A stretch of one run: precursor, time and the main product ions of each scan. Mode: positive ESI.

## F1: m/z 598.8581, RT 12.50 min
strong (>30%): 458.171 459.213 216.037
medium (5-30%): 472.262 342.025 580.075 326.111 420.138 442.169 460.346 473.225 446.164 582.151 580.361 447.308 448.270 390.953 568.297 327.163 474.263 555.098 362.086
weak (<5%): 377.028 579.271 562.428 376.114 502.429 520.303

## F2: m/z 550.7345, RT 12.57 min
strong (>30%): 294.109
medium (5-30%): 295.135 300.136 282.177 532.362
weak (<5%): 301.115 296.141 533.340 270.097 265.077 266.079 252.150

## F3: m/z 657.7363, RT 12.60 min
strong (>30%): 639.542 640.510 381.172 621.498
medium (5-30%): 622.506 603.502 300.141 382.147 282.174 265.191 339.170 604.453 294.105 641.405 399.145 312.105 330.180
weak (<5%): 591.517 573.484 585.499 310.103 340.111 358.097 637.481 623.507 357.167 264.179 638.399

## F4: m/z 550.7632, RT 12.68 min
strong (>30%): 294.135
medium (5-30%): 296.167 295.139 300.104 282.177 532.280 477.107
weak (<5%): 533.262 298.085 297.195 532.458 513.276 301.116 514.303 270.218 480.057 251.100 531.193 264.225 534.354 479.012 506.242 266.055 478.118 283.205 210.949 338.940 515.457

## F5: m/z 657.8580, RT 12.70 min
strong (>30%): 611.178 579.141 639.510 580.135 461.036 612.191
medium (5-30%): 640.498 613.203 611.769 621.475 381.112 581.289 638.337 641.525 580.998 399.103 312.001 461.961 390.971 265.135 641.308 400.170 318.892 458.964 614.231 623.593 377.205 444.907

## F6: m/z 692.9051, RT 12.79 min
strong (>30%): 567.363 552.313 674.545
medium (5-30%): 310.042 568.350 677.455 553.245 675.556 392.228 513.313 514.257 676.460 553.410 378.174 673.299 377.132 549.412 309.087 679.558 580.204 535.284 311.032 554.291 411.144 420.109 673.681 612.552 566.391

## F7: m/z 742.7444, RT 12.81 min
strong (>30%): 710.493 711.512 724.552
medium (5-30%): 725.453 706.596 386.126 707.552 688.553 368.107 726.461 708.540 723.491 486.277 350.094 689.526
weak (<5%): 484.142 722.674 357.025 394.169 709.352 384.143 487.250 709.556 313.252 678.587 318.178 410.127 663.325

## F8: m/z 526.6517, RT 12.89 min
strong (>30%): 270.188
medium (5-30%): 300.152 271.183 282.128 508.369
weak (<5%): 301.154 509.415 507.228 490.456 283.165 272.183

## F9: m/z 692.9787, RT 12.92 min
strong (>30%): 675.392 679.625 676.468 673.263 410.076 674.417 645.697 552.256 377.099 567.471 691.372 633.395 537.298 673.719 634.337 339.074 649.397 631.232 611.204
medium (5-30%): 463.053 613.295 434.979 678.428 648.232 383.084 392.128 611.423 467.198

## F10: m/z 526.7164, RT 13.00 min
strong (>30%): 270.138
medium (5-30%): 271.139 300.134 282.190
weak (<5%): 508.431 301.179 509.332 435.181 272.159 302.136

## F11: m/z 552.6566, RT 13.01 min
strong (>30%): 296.143
medium (5-30%): 300.102 297.161 534.368 282.169
weak (<5%): 298.161 535.368 301.093 516.475 283.130 536.357

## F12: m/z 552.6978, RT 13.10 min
strong (>30%): 296.141
medium (5-30%): 297.188 300.122 534.356 282.141 535.354
weak (<5%): 301.124 294.088 311.166 516.389 283.094 447.025 298.337 312.147 264.937 314.965 521.171 250.928

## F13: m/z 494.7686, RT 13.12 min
strong (>30%): 270.149
medium (5-30%): 477.146 463.184 300.867 462.085 268.135 206.023 388.116 447.117 181.011 242.928 393.931 461.022 450.542 180.807 242.084 464.272 383.163 185.928 450.054 396.240 368.120 195.021 406.084 391.147 395.147 449.133
weak (<5%): 214.865

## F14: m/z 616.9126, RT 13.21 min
strong (>30%): 360.143
medium (5-30%): 300.112 361.103 598.478 282.125 356.183 301.194
weak (<5%): 599.371 599.615 361.273 362.107 390.111 264.260 342.165 318.129 480.127 330.145 189.131 335.030 365.872 580.393 358.108 270.214 265.052 453.049 398.303 474.366 283.110

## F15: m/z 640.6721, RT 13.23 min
strong (>30%): 283.109 384.122 622.357
medium (5-30%): 581.305 623.341 411.226 621.241 211.015 565.147 606.325 410.022 557.167 584.258 483.143 358.994 594.428 523.303 384.684 429.303 468.022 382.973 590.334 592.428 556.958 624.054 469.099 550.584 353.335

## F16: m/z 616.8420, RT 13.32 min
strong (>30%): 360.185
medium (5-30%): 615.278 300.257 361.146 587.447 499.204 598.236 309.179 557.190 375.055 338.813 600.180 481.181 597.179 312.235 584.303 562.147 330.988 409.053 572.068 249.936 282.078 556.219 340.991 252.122 373.022 356.082 391.962

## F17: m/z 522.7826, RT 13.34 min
strong (>30%): 298.213 270.172
medium (5-30%): 271.219 503.193 299.124 299.282 494.367 479.014 507.209
weak (<5%): 311.131 387.709 461.161 460.179 296.819 268.106 265.008 465.338 506.055 296.151 506.364 232.957 190.053 433.178 270.712 463.082 283.010 468.303 445.240

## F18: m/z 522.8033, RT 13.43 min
strong (>30%): 298.203 270.174
medium (5-30%): 299.366 271.093 489.084 326.084 256.816 438.960 504.331 240.959 463.065
weak (<5%): 507.118 484.163 271.302 336.272 268.272 144.991 242.928 477.084 207.021 297.115 338.022 505.197 283.084 464.271 503.400 296.147 479.274

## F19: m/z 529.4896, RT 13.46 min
strong (>30%): 272.950
medium (5-30%): 271.241 274.017 372.028 511.159 511.461 501.090 482.117 486.047 244.928 387.115 455.178 410.897 301.022 527.079 494.709 483.995 318.928 327.865 433.241 447.088 454.177 396.990 271.995 503.272 510.028
weak (<5%): 283.303 300.147

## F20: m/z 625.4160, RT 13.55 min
strong (>30%): 288.935
medium (5-30%): 345.002 606.313 608.528 289.988 242.897 283.065 419.022 607.298
weak (<5%): 589.337 511.116 355.086 345.975 623.326 444.303 500.426 270.084 483.275 276.897 470.995 609.449 605.397 329.084 550.303 542.179 507.053 370.206 451.084

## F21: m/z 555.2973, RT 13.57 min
strong (>30%): 298.146
medium (5-30%): 299.087 282.232 301.146 300.056 536.510 537.170
weak (<5%): 283.090 254.084 543.363 300.204 326.030 537.713 517.272 296.993 431.085 352.741 538.366 325.022 327.991 299.681 352.088 270.192 234.053 263.085 421.022 293.085 511.367

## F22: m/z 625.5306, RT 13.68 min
strong (>30%): 607.448 573.096 593.149 329.178 590.428 421.991 553.272 294.949 347.149 334.991 415.085 311.104 426.928 438.053 288.806 572.630 393.991 608.445 252.834 450.272 288.989 542.180 521.116 513.111 562.864 507.678
medium (5-30%): 569.295 449.119

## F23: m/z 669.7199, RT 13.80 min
strong (>30%): 625.311 626.274
medium (5-30%): 607.350 624.865 391.017 252.959 419.044 530.897 505.120 490.716 559.241 586.115 264.971 445.053 623.273 363.054 653.459 561.116 536.217
weak (<5%): 543.068 587.059 607.022 502.929 551.366 259.991 513.261 300.240 488.148

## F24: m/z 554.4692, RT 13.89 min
strong (>30%): 298.165 299.227 536.366 300.128
medium (5-30%): 518.584 535.111 371.084 311.022 282.111 539.309 410.991 407.053 363.147 339.015 509.124 270.178 283.127 537.401 399.178 519.397 330.029 223.928 508.216 492.240 281.146
weak (<5%): 507.183 296.104 298.866

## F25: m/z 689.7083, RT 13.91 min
strong (>30%): 657.409 607.244 436.928 575.241 529.293 337.053 591.584 620.295 672.307 663.397 655.331 621.459 280.897 571.272 539.365 275.053 673.553 654.179 561.334 626.616 448.085 463.210 263.178 609.712 547.147 671.991 423.022 381.959

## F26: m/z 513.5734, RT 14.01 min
strong (>30%): 235.147 496.122 451.240 430.117 495.335 432.897 496.407 260.834 455.084 388.116
medium (5-30%): 174.912 469.022 280.835 326.959 202.991 484.178 228.833 454.178 244.271 428.020 168.018 385.112 240.174
weak (<5%): 369.885 283.042

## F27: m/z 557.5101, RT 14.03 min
strong (>30%): 283.162 272.815 539.243 540.244 274.033 523.060 485.116 305.022 447.209 270.803 548.053 538.997 271.027 476.053 272.995 538.397 555.240 298.183 540.786 537.866
medium (5-30%): 367.240 489.865 436.990 266.053 511.521 254.865 496.146 541.245

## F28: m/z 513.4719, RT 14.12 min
strong (>30%): 494.963 226.265 183.116 389.148 484.240
medium (5-30%): 317.053 511.369 396.178 439.866 441.028 496.084 477.147 404.959 452.100 431.923 495.262 457.177 377.022 346.083
weak (<5%): 465.835 177.018 393.142

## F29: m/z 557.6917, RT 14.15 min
strong (>30%): 272.969 282.954 475.051 513.366
medium (5-30%): 455.147 273.984 182.834 372.053 274.866 474.240 540.615 271.210 270.085 538.957 317.052 308.958 487.146
weak (<5%): 253.893 298.925 539.156 545.135

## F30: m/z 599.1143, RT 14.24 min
strong (>30%): 499.265 581.290 516.086 215.991 515.866 486.491 554.459 298.980 597.225 469.335 283.021 339.084
medium (5-30%): 317.992 553.022 246.897 542.118 435.053 518.120 343.021 580.335 506.397 552.099 597.499 269.927 515.223 318.898 271.021 415.990

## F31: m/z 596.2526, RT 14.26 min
strong (>30%): 294.209 468.866 579.080 515.152 579.236 281.841 549.365 516.810 517.182 474.869 338.277 554.304 305.053 510.147 475.155 512.303 297.990 496.243 469.057 514.431 498.210 519.178 513.168 281.989 404.054 456.960 514.022 579.438

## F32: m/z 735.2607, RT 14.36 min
strong (>30%): 654.307 501.205 653.243 519.224 502.166 385.054
medium (5-30%): 520.131 521.274 386.077 653.428 652.888 733.576 503.195 655.168 517.170 655.356 518.134 533.198 278.977 251.108 635.294
weak (<5%): 732.434 534.243 522.340 500.776 503.003 515.115 521.837

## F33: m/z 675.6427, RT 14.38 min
strong (>30%): 389.026 418.946 555.240 541.284 657.380
medium (5-30%): 542.309 659.335 389.976 335.972 565.303 658.371 611.325 391.089 252.991 564.105 531.318 592.461 377.022 547.241 530.993 632.361 420.959 540.866 647.303 285.036 612.616 449.338 419.047

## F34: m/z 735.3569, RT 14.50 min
strong (>30%): 733.535 654.258 544.022
medium (5-30%): 579.209 688.867 569.927 655.461 620.335 652.940 657.397 616.303 610.117 553.115 320.990 717.364 654.445 422.865 435.051 495.177 456.146 635.470 653.833 268.954

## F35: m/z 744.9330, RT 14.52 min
strong (>30%): 663.404 664.341
medium (5-30%): 665.353 607.335 608.295
weak (<5%): 551.188 739.429 666.303 609.347 653.307 736.772 664.819 619.241

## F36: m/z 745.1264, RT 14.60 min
strong (>30%): 663.337 664.371
medium (5-30%): 665.356 675.363 664.565 676.328 710.335 608.352 662.178 647.366 609.256 553.345
weak (<5%): 743.366 663.051 607.316 425.147 676.514 607.085 701.272 608.508 662.590 546.210 551.155 633.303 677.368 675.728 295.084 664.913

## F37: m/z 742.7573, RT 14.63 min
strong (>30%): 663.341 664.355 663.524
medium (5-30%): 608.272 607.211 675.397 665.370
weak (<5%): 553.272 606.460 676.349 380.899 676.116 607.347 463.147 663.027 428.836 280.147 569.250 609.350 644.460

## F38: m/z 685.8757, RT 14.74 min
strong (>30%): 427.999 428.303 640.341 601.400 329.022 641.358 268.991 603.211 666.711 583.428 684.276 300.134 655.336 667.454 667.159
medium (5-30%): 649.584 338.928 296.147 516.178 545.147 311.116 602.713 602.377 392.053 196.022 300.958 621.397 599.491

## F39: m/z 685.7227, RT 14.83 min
strong (>30%): 428.205 517.095 668.422 667.900 604.335 640.243 370.991 603.169 546.273 385.115 451.084
medium (5-30%): 429.093 457.022 669.439 531.147 312.272 346.178 666.584 346.897 272.916 465.147 667.646 301.271 421.146 565.959 666.778 639.309 410.302

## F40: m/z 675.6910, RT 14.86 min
strong (>30%): 541.176 615.178 657.371 563.175 641.303 549.053 613.336 449.897 470.991 446.959 592.053
medium (5-30%): 236.927 327.928 660.334 596.272 418.808 614.336 563.320 335.928 628.272 303.055 576.210 553.178 503.147 561.272 535.272 557.437 287.020

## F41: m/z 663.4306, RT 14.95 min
strong (>30%): 607.237 608.229 551.259 552.324 549.103
medium (5-30%): 550.201 236.023 481.053 580.459 433.999 544.270 449.147 495.197 418.960 603.272 336.112 490.053 210.928 411.119 336.974 464.053 271.099 646.270 410.928 328.052 473.146 496.209 287.085

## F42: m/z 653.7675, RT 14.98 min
strong (>30%): 316.978 373.038 625.311 577.115 281.991
medium (5-30%): 393.116 517.178 366.897 564.431 442.084 635.335 520.211 634.568 374.037 566.365 318.006 314.908 508.303 579.115 399.149 570.178 395.998 496.084 359.022 508.959 525.084 636.364 609.614

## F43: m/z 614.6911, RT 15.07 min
strong (>30%): 566.370 596.311 550.313 568.386 538.393 282.084 345.961 584.402 586.480 265.109 551.368 358.056 264.171
medium (5-30%): 597.353 578.297 359.041 340.005 532.303 471.334 414.962 416.147 472.222 512.178 250.026 444.220 569.432 316.929 331.243

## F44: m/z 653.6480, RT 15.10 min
strong (>30%): 316.995 396.040 319.050 314.918 635.992
medium (5-30%): 387.084 636.370 372.971 606.408 431.053 558.115 608.147 574.334 296.178 634.451 435.209 478.178 571.329 573.303 240.897 479.272 309.066 553.053 469.209 623.272 340.959 218.990 570.178

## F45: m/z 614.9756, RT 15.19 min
strong (>30%): 597.073 596.413 312.084 613.412 265.038 359.052 569.382 444.116 567.425 280.930 550.647 544.240 358.022 534.220 352.085
medium (5-30%): 262.837 204.053 361.178 341.032 346.115 566.334 410.179 261.990 598.615 242.834 595.335 303.085 300.179

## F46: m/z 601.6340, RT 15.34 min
strong (>30%): 319.875 545.489 432.866 470.960 358.991 492.084 583.256 555.336 348.990 567.338 503.211 170.928 185.803 519.239 320.222
medium (5-30%): 535.177 572.333 473.208 570.271 230.114 496.020 545.115 582.346 559.147 502.959 355.235 556.547 519.954

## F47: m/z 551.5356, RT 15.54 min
strong (>30%): 298.235 532.459 505.397 285.147 493.084 300.209 270.150 379.021 535.338 299.176 467.116 385.031
medium (5-30%): 535.053 522.583 386.958 453.016 451.012
weak (<5%): 519.731 425.013

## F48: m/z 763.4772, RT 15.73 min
strong (>30%): 682.333
medium (5-30%): 683.469 681.190 681.466 562.334
weak (<5%): 438.116 681.628 687.251 680.970 683.138 627.147 563.147 704.428 525.771 555.241 561.983 685.366 744.304 560.897 758.335 663.298 546.834 544.115

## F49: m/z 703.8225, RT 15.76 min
strong (>30%): 569.352 418.963 570.242 504.066 242.953 487.244 368.022
medium (5-30%): 561.365 623.179 569.695 262.772 226.772 448.907 621.485 643.281 575.023 503.088 613.552 579.335 419.933 363.928 526.085 284.866 439.022 687.491 673.371 513.395 263.038

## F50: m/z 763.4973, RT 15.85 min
strong (>30%): 698.431 409.959 680.897 684.400 469.084 561.772 682.527 743.616 761.586 683.586 664.428 682.300 529.334 681.678 736.303
medium (5-30%): 357.178 356.055 763.497 689.397 548.082 480.551 753.458 744.426 683.298
weak (<5%): 548.345

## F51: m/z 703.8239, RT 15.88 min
strong (>30%): 504.022 597.428 347.022 560.303 421.117 579.084 685.209 660.365 622.338 570.283 580.240 646.241 620.493 559.209 359.053 354.960
medium (5-30%): 621.239 228.083 667.928 502.986 452.112 591.205 229.017 641.345

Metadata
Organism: Fungi
Mass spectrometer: amaZon X
Preparation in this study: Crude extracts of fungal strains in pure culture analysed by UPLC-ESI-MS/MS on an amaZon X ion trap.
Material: crude extract of pure fungal culture
Setting: root endosphere isolate
Method: UPLC-ESI-MS/MS, amaZon X
Title: Metabolomics-based chemotaxonomy of root endophytic fungi - UPLC-ESI-MS/MS dataset
